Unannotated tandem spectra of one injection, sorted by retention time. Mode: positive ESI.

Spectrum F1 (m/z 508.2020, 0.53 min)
strong (>30%): 120.0796 166.0844
medium (5-30%): 121.0806 131.0482 167.0887
weak (<5%): 149.0590

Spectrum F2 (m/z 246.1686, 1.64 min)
strong (>30%): 85.0281
medium (5-30%): 84.0803 144.0990 246.1677

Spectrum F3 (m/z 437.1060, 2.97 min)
strong (>30%): 156.0093 204.0416 279.0910 335.0461 353.0549 371.0685
medium (5-30%): 108.0429 124.0849 186.0335 206.0414 213.1139 280.0956 298.0647 307.0651 317.0353 336.0472 372.0720 373.0582 389.0825
weak (<5%): 231.9987 392.1563

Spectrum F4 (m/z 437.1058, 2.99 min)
strong (>30%): 156.0101 204.0413 279.0892 353.0565 371.0680
medium (5-30%): 108.0428 124.0850 186.0304 213.1141 280.0951 298.0609 317.0375 335.0477 354.0655 372.0718 373.0630

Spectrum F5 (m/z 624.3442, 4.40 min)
strong (>30%): 622.0290
medium (5-30%): 540.0060
weak (<5%): 477.9890 558.0159

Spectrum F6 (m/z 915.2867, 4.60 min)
strong (>30%): 300.1906
medium (5-30%): 86.0966 120.0822 129.0978 157.1324 183.1465 185.1266 203.1416 211.1422 284.1204 298.2138 301.1944 342.2052 343.2039 399.2570 413.2343
weak (<5%): 173.1262 185.0896 226.1111 300.1160 872.4739

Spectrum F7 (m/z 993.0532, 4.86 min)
strong (>30%): 197.1270 244.1643 296.1980 340.1604 453.2462 638.3523 653.3625 761.7488 762.0834 762.4174
medium (5-30%): 169.1318 226.1174 297.2013 341.1611 342.1782 395.2655 397.2453 425.2493 454.2464 455.2668 522.2726 537.3045 540.2747 545.7960 583.3297 584.3288 620.3337 635.3495 636.3402 639.3521 654.3618 762.7472 834.4752 835.4777 933.5379 934.5525

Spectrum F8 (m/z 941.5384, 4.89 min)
strong (>30%): 136.0743 181.0962 292.1278 421.1707 441.3070 941.5368
medium (5-30%): 169.1316 183.1484 197.1267 211.1428 231.1701 258.1071 264.1332 275.1016 280.1634 293.1301 310.2104 324.2284 422.1730 518.2258 615.8698 616.3717 617.2956 730.3780 730.9515 731.3821 731.4548 787.3962 795.4747 825.9521 826.4546 826.9529 882.4988 882.9966 883.4938 898.5486

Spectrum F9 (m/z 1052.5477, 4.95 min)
strong (>30%): 326.1711 491.2498 492.2530 735.3717 736.3790 1052.5487
medium (5-30%): 120.0816 217.1317 227.1009 245.1275 247.1411 288.1676 316.1628 318.1797 340.1610 415.2366 471.2215 473.2369 493.2529 534.3043 542.2983 562.3002 563.3060 570.2896 571.2931 638.3137 737.3735 788.3955 789.4034 806.4138 807.4117 887.4686 888.4702
weak (<5%): 265.1542 767.0796 1032.6073

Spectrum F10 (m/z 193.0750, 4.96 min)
strong (>30%): 95.0602 107.0467 123.0765 135.0411

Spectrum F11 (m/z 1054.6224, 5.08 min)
strong (>30%): 227.1735 292.1279 421.1712 647.3404 1054.6229
medium (5-30%): 136.0746 183.1466 199.1790 211.1423 231.1684 258.1082 293.1298 324.2259 390.2377 405.2117 407.2642 441.3065 442.3082 518.2963 519.2995 534.2547 619.3459 648.3422 730.9487 731.4540 843.4651 939.0401 939.5441 940.0403 941.0351 941.5433 956.5479 957.5505 995.5828 996.0845 996.5831

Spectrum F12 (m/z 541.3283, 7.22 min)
strong (>30%): 485.2629 539.3188
medium (5-30%): 104.1051 146.9797 339.2861 340.2883 486.2677 541.3268
weak (<5%): 86.0950 121.0973 164.9937 441.2264

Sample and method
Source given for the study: food metagenome
MS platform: maXis
Material: ricotta cow
Method: C18 reverse phase UHPLC, maXis Impact HD, ESI positive, LC-MS/MS
Extract: ethanol-water (19:1)
Data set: GFOP - Food - Italy - Italy plate1
Accession: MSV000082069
